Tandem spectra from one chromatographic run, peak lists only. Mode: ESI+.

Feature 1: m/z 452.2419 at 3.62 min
86.101 (13), 100.080 (35), 110.075 (3), 120.085 (8), 146.085 (100), 147.088 (8), 156.070 (9), 213.163 (6), 239.181 (3), 241.158 (6), 259.168 (19), 279.175 (3), 365.141 (4), 377.181 (3)

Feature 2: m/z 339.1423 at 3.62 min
86.101 (33), 103.059 (18), 110.075 (18), 116.076 (35), 120.085 (100), 136.079 (18), 143.123 (23), 172.032 (19), 208.053 (24), 245.110 (33), 251.108 (19), 254.113 (35), 274.184 (19), 302.179 (20)

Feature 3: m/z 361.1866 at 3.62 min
86.101 (7), 110.075 (10), 120.086 (4), 289.165 (100), 290.170 (13), 361.186 (74)

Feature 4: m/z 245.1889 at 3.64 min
69.075 (7), 86.101 (100), 105.075 (7), 107.090 (27), 109.104 (5), 110.075 (9), 119.052 (6), 121.107 (6), 137.102 (7), 145.106 (6), 155.122 (7), 163.152 (17), 225.095 (11), 238.043 (6)

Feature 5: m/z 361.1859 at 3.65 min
86.101 (15), 110.075 (5), 120.086 (5), 129.107 (4), 289.166 (100), 290.169 (12), 303.178 (4), 361.185 (73)

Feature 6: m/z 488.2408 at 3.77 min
86.101 (10), 108.049 (10), 120.084 (9), 122.064 (12), 126.059 (10), 138.058 (21), 145.066 (4), 148.044 (5), 166.054 (100), 167.056 (10), 170.121 (9), 199.146 (4), 295.169 (13), 488.241 (26)

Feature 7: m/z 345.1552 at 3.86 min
72.085 (11), 86.102 (16), 110.075 (14), 116.074 (9), 120.085 (13), 146.120 (13), 166.092 (8), 273.134 (94), 274.136 (10), 281.098 (9), 299.103 (10), 309.094 (11), 327.102 (18), 345.156 (100)

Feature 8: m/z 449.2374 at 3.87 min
86.101 (11), 110.074 (8), 116.074 (6), 120.085 (18), 130.069 (8), 136.079 (5), 159.095 (18), 170.064 (9), 180.108 (8), 216.106 (4), 377.217 (100), 378.221 (21), 447.207 (4), 449.239 (98)

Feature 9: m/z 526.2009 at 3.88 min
86.101 (7), 110.075 (6), 120.085 (9), 129.107 (4), 136.080 (4), 180.105 (4), 199.185 (3), 218.106 (27), 219.109 (3), 228.089 (4), 229.159 (3), 257.143 (3), 331.189 (8), 526.202 (100)

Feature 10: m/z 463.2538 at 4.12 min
86.101 (4), 104.057 (3), 110.075 (12), 120.085 (7), 133.035 (4), 150.062 (7), 156.082 (21), 180.105 (3), 192.105 (9), 285.165 (4), 344.177 (12), 391.233 (91), 392.239 (19), 463.254 (100)

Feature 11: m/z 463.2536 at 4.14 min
86.100 (5), 104.057 (6), 110.075 (21), 120.085 (10), 133.036 (13), 150.062 (13), 156.081 (30), 192.107 (8), 285.164 (7), 344.176 (30), 391.232 (100), 392.236 (19), 420.285 (6), 463.253 (93)

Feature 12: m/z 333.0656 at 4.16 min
95.090 (16), 109.105 (14), 119.089 (17), 132.084 (15), 159.095 (15), 229.136 (21), 234.152 (17), 240.099 (16), 241.100 (23), 243.116 (29), 257.132 (100), 259.152 (19), 285.127 (49), 333.069 (51)

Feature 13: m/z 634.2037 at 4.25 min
345.147 (5), 518.227 (3), 522.247 (4), 534.220 (13), 535.224 (4), 536.237 (100), 537.240 (30), 538.239 (8), 552.230 (3), 554.248 (9)

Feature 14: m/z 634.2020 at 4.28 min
345.147 (10), 518.226 (3), 522.247 (4), 534.221 (13), 535.223 (4), 536.236 (100), 537.240 (33), 538.239 (9), 554.247 (10), 555.250 (3)

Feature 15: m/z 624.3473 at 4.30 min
301.157 (3), 343.169 (11), 344.176 (9), 373.179 (4), 394.215 (5), 438.205 (3), 466.237 (100), 467.243 (63), 468.250 (36), 469.253 (9), 591.320 (35), 592.323 (12), 593.326 (3), 622.029 (4)

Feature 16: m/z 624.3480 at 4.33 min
343.169 (9), 344.177 (8), 373.179 (62), 374.182 (18), 464.221 (30), 465.227 (29), 466.236 (100), 467.243 (58), 468.251 (33), 496.248 (11), 497.253 (8), 589.304 (14), 591.319 (30), 592.322 (10)

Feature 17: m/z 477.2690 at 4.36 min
120.086 (2), 247.091 (5), 333.176 (3), 347.206 (2), 351.186 (8), 352.190 (3), 369.196 (7), 405.249 (71), 406.251 (18), 407.254 (3), 433.159 (2), 451.170 (3), 477.269 (100)

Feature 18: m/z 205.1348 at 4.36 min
91.060 (15), 107.053 (12), 131.053 (13), 147.048 (13), 150.036 (12), 155.032 (11), 159.043 (12), 160.994 (9), 164.035 (100), 171.043 (9), 173.039 (69), 179.006 (16), 182.046 (39), 197.015 (13)

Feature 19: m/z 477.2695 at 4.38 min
120.085 (3), 247.092 (3), 351.188 (7), 369.195 (5), 399.127 (2), 405.249 (80), 406.252 (17), 477.270 (100)

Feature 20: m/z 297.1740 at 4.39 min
110.065 (27), 124.080 (63), 126.095 (22), 136.081 (28), 164.076 (40), 211.127 (50), 212.132 (16), 225.143 (27), 269.131 (18), 270.139 (26), 271.147 (31), 283.145 (18), 285.163 (100), 286.165 (23)

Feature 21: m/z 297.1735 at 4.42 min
110.064 (24), 124.080 (40), 125.088 (22), 126.095 (23), 136.081 (22), 164.076 (27), 211.128 (33), 212.131 (16), 225.143 (15), 269.134 (16), 270.140 (14), 271.149 (17), 283.146 (19), 285.164 (100)

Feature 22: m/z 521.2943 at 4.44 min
120.084 (3), 180.106 (2), 263.144 (2), 343.165 (2), 344.174 (2), 378.157 (5), 449.275 (48), 450.279 (13), 519.295 (3), 521.296 (100)

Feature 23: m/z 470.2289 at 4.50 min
110.075 (6), 156.080 (10), 261.125 (5), 345.147 (100), 346.150 (24), 351.187 (4), 367.182 (4), 468.308 (10)

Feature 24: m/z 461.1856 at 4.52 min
116.075 (10), 136.066 (9), 137.065 (12), 228.053 (9), 286.184 (15), 304.193 (30), 323.095 (11), 372.653 (27), 373.151 (20), 384.151 (9), 393.160 (12), 459.237 (18), 459.286 (13), 461.186 (100)

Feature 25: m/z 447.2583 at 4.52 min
110.076 (4), 124.079 (7), 134.031 (4), 137.064 (3), 140.112 (7), 156.080 (6), 253.196 (6), 287.163 (4), 351.188 (3), 369.197 (4), 375.238 (99), 376.240 (19), 404.291 (3), 447.258 (100)

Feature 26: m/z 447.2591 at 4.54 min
110.076 (6), 124.080 (8), 134.032 (4), 140.111 (7), 156.080 (3), 375.238 (100), 376.242 (21), 447.260 (91)

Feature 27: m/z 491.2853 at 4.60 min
86.101 (3), 120.085 (4), 233.168 (7), 247.089 (3), 261.164 (3), 333.176 (3), 351.186 (7), 369.198 (10), 387.210 (3), 419.264 (68), 420.268 (14), 421.270 (3), 489.320 (4), 491.286 (100)

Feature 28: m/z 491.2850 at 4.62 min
120.086 (2), 233.168 (4), 351.186 (5), 369.196 (5), 419.264 (78), 420.268 (18), 421.271 (3), 489.319 (3), 491.285 (100)

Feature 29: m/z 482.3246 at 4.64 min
110.076 (59), 126.027 (11), 147.121 (8), 152.077 (8), 156.081 (100), 299.142 (11), 331.169 (34), 337.257 (8), 358.153 (34), 359.162 (94), 360.168 (19), 462.264 (9), 480.306 (16), 482.323 (50)

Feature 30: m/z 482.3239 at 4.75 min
110.076 (59), 147.121 (7), 156.081 (100), 184.076 (8), 317.071 (8), 353.250 (7), 355.130 (7), 359.161 (16), 360.166 (6), 371.262 (16), 436.323 (18), 479.299 (8), 480.307 (10), 482.325 (89)

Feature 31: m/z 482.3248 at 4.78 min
110.075 (51), 156.081 (81), 157.083 (10), 161.136 (9), 184.078 (17), 317.066 (11), 337.124 (15), 355.132 (24), 356.133 (10), 359.166 (13), 371.260 (16), 436.323 (16), 480.295 (13), 482.324 (100)

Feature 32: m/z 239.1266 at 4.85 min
112.994 (13), 115.011 (17), 125.060 (16), 131.006 (26), 133.023 (40), 134.064 (37), 145.073 (17), 149.018 (15), 151.031 (22), 154.080 (86), 174.096 (100), 191.065 (34), 203.117 (42), 209.072 (28)

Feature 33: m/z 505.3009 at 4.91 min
355.264 (3), 433.279 (65), 434.283 (16), 503.295 (3), 503.329 (2), 505.300 (100)

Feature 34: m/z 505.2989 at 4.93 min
355.265 (3), 433.280 (50), 434.283 (12), 435.286 (2), 447.295 (2), 503.302 (4), 505.300 (100)

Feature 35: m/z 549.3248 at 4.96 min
177.060 (1), 355.268 (2), 381.315 (2), 445.201 (1), 455.314 (3), 477.305 (37), 478.308 (10), 479.311 (1), 546.316 (2), 547.359 (16), 549.326 (100)

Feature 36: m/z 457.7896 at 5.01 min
131.074 (4), 145.104 (3), 149.100 (19), 159.122 (7), 161.137 (4), 189.131 (4), 355.265 (10), 369.197 (4), 389.253 (100), 390.258 (10), 427.195 (6), 429.229 (4), 431.268 (8), 447.241 (10)

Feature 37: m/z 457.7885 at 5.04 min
105.076 (6), 147.120 (5), 149.099 (15), 159.121 (9), 173.134 (6), 189.132 (5), 355.264 (13), 389.253 (100), 390.253 (12), 413.253 (6), 429.230 (6), 431.265 (9), 447.244 (13), 455.282 (6)

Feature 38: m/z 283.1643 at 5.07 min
105.074 (19), 133.105 (21), 159.121 (38), 187.109 (25), 196.113 (18), 197.109 (17), 200.118 (22), 203.062 (19), 206.118 (67), 215.123 (77), 224.128 (100), 233.134 (37), 269.109 (21), 271.124 (20)

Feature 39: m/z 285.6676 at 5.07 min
95.090 (12), 105.073 (14), 145.105 (11), 147.121 (11), 159.121 (21), 187.110 (13), 197.110 (11), 200.118 (18), 206.118 (47), 215.123 (68), 224.128 (100), 233.134 (34), 269.108 (10), 271.125 (12)

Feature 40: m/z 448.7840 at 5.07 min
105.074 (10), 107.091 (10), 133.104 (11), 159.120 (20), 161.136 (11), 173.137 (13), 355.266 (45), 356.270 (11), 411.221 (21), 429.232 (47), 445.226 (14), 446.229 (12), 446.402 (10), 447.243 (100)

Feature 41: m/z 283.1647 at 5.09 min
95.090 (14), 105.075 (17), 119.089 (14), 131.089 (14), 145.105 (19), 159.121 (22), 161.137 (16), 187.111 (21), 200.119 (17), 206.118 (42), 215.123 (69), 224.129 (100), 233.134 (21), 269.109 (17)

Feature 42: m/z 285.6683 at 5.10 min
105.074 (13), 107.090 (11), 145.105 (12), 159.121 (18), 187.111 (13), 196.110 (10), 197.111 (14), 200.118 (18), 206.119 (46), 215.123 (67), 224.128 (100), 233.134 (31), 269.110 (13), 271.125 (13)

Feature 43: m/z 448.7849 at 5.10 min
107.090 (12), 109.106 (12), 133.106 (12), 145.104 (18), 147.121 (26), 159.120 (22), 161.136 (14), 355.265 (34), 356.270 (14), 411.223 (19), 429.231 (34), 445.229 (18), 446.402 (13), 447.243 (100)

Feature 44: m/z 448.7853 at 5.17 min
124.080 (18), 135.120 (7), 140.111 (13), 147.121 (6), 159.121 (12), 161.136 (8), 253.194 (8), 355.266 (25), 356.269 (9), 411.226 (9), 429.234 (28), 430.237 (11), 446.270 (12), 447.245 (100)

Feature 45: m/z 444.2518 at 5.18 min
122.064 (19), 124.080 (15), 138.096 (100), 139.099 (11), 140.111 (23), 207.154 (19), 235.148 (7), 251.179 (47), 252.180 (9), 253.193 (7), 279.174 (8), 355.266 (8), 429.234 (7), 444.252 (16)

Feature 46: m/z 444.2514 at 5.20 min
122.065 (21), 124.080 (17), 138.095 (100), 139.099 (13), 140.111 (27), 207.153 (18), 235.148 (9), 251.179 (50), 252.181 (10), 253.193 (6), 279.174 (9), 355.266 (7), 429.234 (8), 444.252 (22)

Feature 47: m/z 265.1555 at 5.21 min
81.073 (22), 105.074 (30), 107.090 (25), 119.090 (27), 131.088 (22), 145.105 (28), 147.120 (23), 149.100 (22), 159.120 (27), 205.109 (21), 206.119 (45), 215.123 (63), 224.128 (100), 233.133 (23)

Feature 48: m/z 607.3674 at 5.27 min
166.092 (2), 168.106 (1), 180.106 (1), 289.159 (4), 293.186 (2), 301.160 (2), 467.247 (2), 485.260 (2), 535.347 (17), 536.352 (5), 565.218 (1), 604.360 (1), 605.353 (2), 607.367 (100)

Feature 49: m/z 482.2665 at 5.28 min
86.101 (6), 158.101 (15), 169.137 (8), 176.111 (37), 177.114 (7), 188.147 (15), 245.168 (7), 289.194 (35), 290.198 (8), 317.182 (21), 335.192 (100), 336.195 (17), 353.203 (79), 354.205 (13)

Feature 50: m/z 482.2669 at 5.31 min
86.101 (10), 158.100 (15), 160.079 (8), 169.138 (10), 176.111 (45), 188.147 (20), 245.167 (11), 289.194 (43), 290.197 (10), 317.184 (21), 335.192 (100), 336.196 (16), 353.203 (78), 354.208 (10)

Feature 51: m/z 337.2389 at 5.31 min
93.073 (4), 95.092 (6), 107.088 (6), 110.979 (6), 121.109 (5), 123.049 (10), 135.122 (4), 147.000 (8), 149.065 (7), 163.077 (4), 165.009 (4), 317.182 (18), 335.193 (100), 337.243 (11)

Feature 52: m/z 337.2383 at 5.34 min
81.075 (6), 107.088 (7), 110.980 (8), 121.106 (11), 123.051 (11), 147.000 (7), 149.063 (10), 165.095 (15), 189.091 (7), 257.143 (7), 295.127 (6), 317.182 (21), 335.193 (100), 337.237 (11)

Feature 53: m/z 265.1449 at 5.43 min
91.059 (14), 105.074 (15), 107.090 (23), 159.121 (14), 169.073 (26), 170.081 (22), 177.091 (17), 183.090 (21), 196.097 (18), 203.107 (13), 206.118 (30), 215.124 (35), 224.128 (100), 233.132 (44)

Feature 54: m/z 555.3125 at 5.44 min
85.033 (16), 122.030 (8), 130.090 (12), 131.075 (38), 133.105 (6), 144.106 (11), 183.069 (7), 189.168 (7), 203.183 (7), 274.117 (6), 277.093 (10), 333.209 (22), 455.319 (7), 555.312 (100)

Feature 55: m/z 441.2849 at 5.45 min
81.074 (3), 148.008 (3), 149.100 (6), 277.198 (4), 299.031 (4), 301.157 (5), 317.180 (17), 335.192 (100), 336.197 (15), 337.218 (4), 353.201 (68), 354.206 (12), 439.269 (5), 441.284 (81)

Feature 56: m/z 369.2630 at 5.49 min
95.091 (4), 119.088 (4), 133.106 (4), 135.121 (3), 145.104 (5), 159.123 (4), 161.136 (3), 185.137 (4), 213.170 (4), 332.298 (4), 349.325 (3), 355.266 (15), 367.248 (5), 369.264 (100)

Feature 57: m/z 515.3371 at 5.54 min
184.076 (4), 195.103 (6), 413.238 (8), 431.249 (13), 447.249 (4), 447.294 (16), 449.261 (19), 450.264 (3), 465.253 (7), 467.272 (21), 468.274 (4), 513.321 (14), 513.350 (10), 515.336 (100)

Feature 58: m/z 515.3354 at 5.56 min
180.107 (3), 195.103 (7), 413.237 (8), 429.234 (5), 431.250 (15), 447.243 (8), 447.295 (16), 449.259 (31), 450.263 (7), 465.256 (38), 466.258 (9), 467.269 (22), 513.319 (16), 515.336 (100)

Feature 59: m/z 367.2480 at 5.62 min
79.059 (9), 91.059 (9), 107.090 (8), 119.091 (8), 121.106 (7), 123.121 (8), 151.076 (8), 330.282 (7), 334.312 (12), 348.292 (12), 365.234 (17), 365.270 (35), 365.317 (18), 367.249 (100)

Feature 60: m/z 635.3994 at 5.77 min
337.238 (1), 563.379 (22), 564.383 (7), 565.385 (1), 635.400 (100)

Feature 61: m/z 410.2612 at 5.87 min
95.091 (21), 133.104 (20), 135.120 (24), 145.106 (36), 147.122 (23), 149.137 (21), 199.149 (22), 215.183 (31), 309.262 (100), 310.265 (21), 335.194 (19), 337.258 (37), 355.266 (85), 392.252 (19)

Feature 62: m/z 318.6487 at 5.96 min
95.089 (11), 121.106 (11), 159.119 (12), 202.022 (11), 210.047 (11), 220.031 (19), 228.058 (11), 238.043 (21), 246.010 (12), 256.051 (27), 264.022 (30), 282.032 (100), 283.034 (12), 300.044 (14)

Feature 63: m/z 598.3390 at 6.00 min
146.064 (15), 162.059 (100), 163.063 (10), 190.054 (59), 191.058 (7), 208.064 (90), 209.069 (13), 227.146 (5), 319.244 (7), 337.255 (13), 355.267 (62), 356.269 (21), 462.269 (23), 463.272 (5)

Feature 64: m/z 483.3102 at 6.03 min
126.027 (5), 149.100 (8), 299.142 (5), 317.179 (6), 333.243 (9), 335.192 (38), 336.194 (9), 353.203 (25), 354.203 (8), 435.205 (4), 465.299 (5), 467.204 (11), 481.291 (12), 483.310 (100)

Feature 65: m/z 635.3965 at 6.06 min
85.033 (8), 122.031 (4), 130.091 (9), 144.106 (9), 145.104 (4), 183.068 (4), 274.113 (5), 411.253 (6), 536.238 (13), 537.242 (4), 563.379 (21), 564.382 (6), 633.359 (94), 635.398 (100)

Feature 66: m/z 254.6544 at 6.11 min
79.059 (37), 91.059 (50), 93.074 (59), 95.090 (61), 105.074 (42), 107.090 (54), 119.090 (41), 130.050 (46), 143.058 (42), 147.121 (43), 170.081 (73), 177.090 (38), 217.078 (45), 225.136 (100)

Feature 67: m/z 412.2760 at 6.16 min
95.090 (11), 107.089 (10), 121.104 (10), 135.121 (15), 147.121 (17), 149.136 (12), 161.136 (11), 175.152 (11), 215.184 (10), 247.171 (12), 261.189 (10), 357.282 (100), 358.286 (23), 395.227 (13)

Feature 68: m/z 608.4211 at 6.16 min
215.183 (3), 247.174 (4), 339.271 (4), 357.282 (100), 358.285 (30), 359.288 (4), 413.238 (3), 431.249 (16), 432.254 (4), 447.244 (12), 449.259 (43), 450.262 (13), 467.269 (21), 468.273 (6)

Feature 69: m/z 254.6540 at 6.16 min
81.075 (48), 93.075 (54), 95.090 (79), 105.073 (49), 107.090 (84), 130.050 (51), 144.066 (44), 147.121 (50), 170.081 (64), 177.089 (60), 184.098 (51), 207.057 (58), 217.076 (50), 225.136 (100)

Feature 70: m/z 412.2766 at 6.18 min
107.090 (10), 109.105 (13), 133.105 (13), 135.120 (17), 147.121 (20), 149.137 (13), 161.137 (16), 163.151 (11), 215.182 (14), 247.172 (13), 261.188 (10), 357.281 (100), 358.285 (24), 395.225 (13)

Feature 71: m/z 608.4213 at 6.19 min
215.183 (5), 247.172 (4), 339.271 (5), 357.281 (100), 358.285 (28), 359.288 (4), 431.249 (15), 432.251 (4), 447.244 (11), 449.259 (44), 450.263 (13), 465.250 (4), 467.269 (21), 468.273 (6)

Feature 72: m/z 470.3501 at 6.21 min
85.033 (30), 93.075 (6), 95.091 (7), 121.106 (11), 135.121 (17), 144.107 (10), 149.137 (8), 259.208 (8), 277.218 (28), 361.237 (7), 379.250 (8), 431.250 (8), 449.260 (7), 470.350 (100)

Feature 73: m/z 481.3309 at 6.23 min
149.100 (4), 184.078 (3), 306.282 (12), 307.285 (5), 335.194 (9), 353.201 (7), 397.273 (8), 414.242 (3), 432.251 (5), 437.266 (9), 438.268 (3), 450.265 (7), 479.290 (3), 481.332 (100)

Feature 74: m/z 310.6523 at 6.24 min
105.075 (10), 123.048 (12), 145.106 (12), 147.121 (10), 202.021 (15), 204.037 (11), 220.031 (21), 222.047 (15), 230.017 (17), 238.042 (35), 240.058 (27), 248.027 (47), 266.037 (100), 284.048 (15)

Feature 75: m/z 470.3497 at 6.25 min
85.033 (26), 93.075 (8), 95.091 (9), 121.105 (14), 133.105 (9), 135.120 (9), 144.106 (14), 147.122 (8), 277.220 (25), 379.252 (9), 431.244 (10), 449.258 (8), 467.272 (8), 470.349 (100)

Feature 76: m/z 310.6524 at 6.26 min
123.048 (17), 145.105 (13), 186.028 (11), 202.021 (17), 204.037 (12), 220.032 (30), 222.047 (19), 230.015 (18), 238.042 (43), 240.058 (31), 248.027 (44), 266.038 (100), 267.040 (10), 284.047 (12)

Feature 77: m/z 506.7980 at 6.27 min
146.064 (11), 230.016 (16), 248.026 (35), 266.037 (96), 267.040 (12), 284.047 (17), 355.266 (100), 356.269 (34), 357.282 (47), 358.288 (14), 429.234 (17), 447.242 (22), 449.256 (22), 465.253 (11)

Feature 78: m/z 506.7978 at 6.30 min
146.064 (15), 230.016 (14), 248.027 (31), 266.037 (100), 267.039 (13), 284.048 (16), 355.266 (91), 356.270 (23), 357.283 (38), 358.286 (17), 429.235 (14), 447.245 (22), 449.261 (21), 465.257 (16)

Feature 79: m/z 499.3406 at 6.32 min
333.240 (3), 367.218 (2), 385.228 (2), 433.285 (2), 461.293 (13), 461.791 (5), 462.296 (3), 479.314 (2), 497.314 (62), 497.807 (21), 499.341 (100)

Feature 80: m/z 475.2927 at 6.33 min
149.100 (33), 189.132 (16), 306.283 (14), 413.239 (11), 431.249 (27), 432.254 (8), 439.284 (32), 439.781 (9), 447.240 (8), 449.260 (40), 450.262 (13), 467.269 (23), 473.324 (12), 475.291 (100)

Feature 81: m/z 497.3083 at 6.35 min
184.076 (11), 333.243 (8), 335.195 (9), 353.202 (7), 367.219 (25), 368.222 (8), 385.227 (9), 431.252 (6), 449.258 (6), 461.294 (19), 461.795 (13), 479.317 (5), 495.305 (22), 497.313 (100)

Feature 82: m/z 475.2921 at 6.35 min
149.100 (23), 161.135 (8), 189.131 (7), 266.036 (10), 306.281 (16), 413.241 (13), 431.251 (24), 432.257 (8), 439.280 (20), 439.779 (10), 449.258 (38), 467.270 (17), 473.329 (16), 475.293 (100)

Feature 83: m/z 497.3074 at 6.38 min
184.078 (8), 333.245 (9), 335.192 (11), 349.207 (7), 353.201 (12), 367.219 (34), 368.224 (9), 385.226 (8), 449.257 (6), 457.233 (5), 461.291 (19), 461.793 (6), 495.309 (51), 497.312 (100)

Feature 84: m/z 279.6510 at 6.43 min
81.075 (15), 86.101 (21), 95.090 (16), 104.111 (43), 112.994 (23), 125.004 (23), 131.005 (26), 136.936 (15), 154.947 (17), 180.960 (17), 184.077 (100), 190.965 (18), 198.972 (33), 216.982 (21)

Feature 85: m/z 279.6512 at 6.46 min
81.074 (21), 86.102 (22), 95.089 (20), 104.112 (43), 112.995 (19), 125.003 (29), 131.006 (29), 136.936 (32), 149.018 (19), 180.961 (25), 184.077 (100), 198.973 (29), 210.971 (17), 216.982 (36)

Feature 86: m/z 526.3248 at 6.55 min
103.078 (4), 131.075 (9), 132.103 (2), 142.030 (3), 165.093 (8), 201.101 (5), 230.117 (4), 259.141 (3), 449.265 (4), 490.314 (33), 490.815 (20), 491.318 (6), 491.821 (3), 526.324 (100)

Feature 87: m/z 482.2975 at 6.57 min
131.074 (11), 149.098 (4), 184.082 (4), 201.103 (4), 230.119 (4), 308.298 (19), 397.275 (8), 437.266 (10), 446.290 (26), 446.789 (15), 463.284 (4), 479.275 (4), 479.308 (4), 482.298 (100)

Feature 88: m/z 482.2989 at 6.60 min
131.073 (5), 189.134 (3), 201.104 (4), 308.300 (25), 309.301 (5), 333.240 (8), 335.190 (4), 397.275 (6), 437.264 (4), 446.285 (12), 446.785 (9), 463.285 (5), 479.319 (4), 482.298 (100)

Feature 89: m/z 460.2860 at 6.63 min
133.104 (8), 135.119 (8), 147.120 (11), 149.100 (23), 151.079 (80), 161.135 (7), 165.095 (8), 177.093 (7), 189.098 (7), 189.131 (18), 191.110 (24), 203.184 (7), 205.122 (10), 460.283 (100)

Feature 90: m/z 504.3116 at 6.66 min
119.089 (5), 123.119 (5), 147.120 (4), 149.100 (7), 149.136 (4), 184.077 (7), 201.101 (5), 468.300 (15), 468.788 (4), 469.310 (4), 501.305 (11), 501.360 (15), 502.357 (13), 504.311 (100)

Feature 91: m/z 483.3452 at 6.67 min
147.122 (1), 149.099 (1), 151.116 (1), 184.077 (2), 215.184 (1), 308.299 (2), 333.244 (1), 335.194 (1), 397.273 (2), 446.289 (2), 446.793 (1), 480.273 (1), 481.330 (20), 483.346 (100)

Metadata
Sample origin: Mus musculus
Acquired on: impact
Sample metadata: latitude and longitude as deposited: 32.84 N, 117.26 W; time: day 28 post-infection; extract: 50% methanol; method: LC-MS C18 positive ESI, maXis Impact; health: Chagas disease (infected); treatment: Trypanosoma cruzi infection (CL+Luc); infection phase: post; material: feces
Keywords: Chagas, fecal, Trypanosoma cruzi
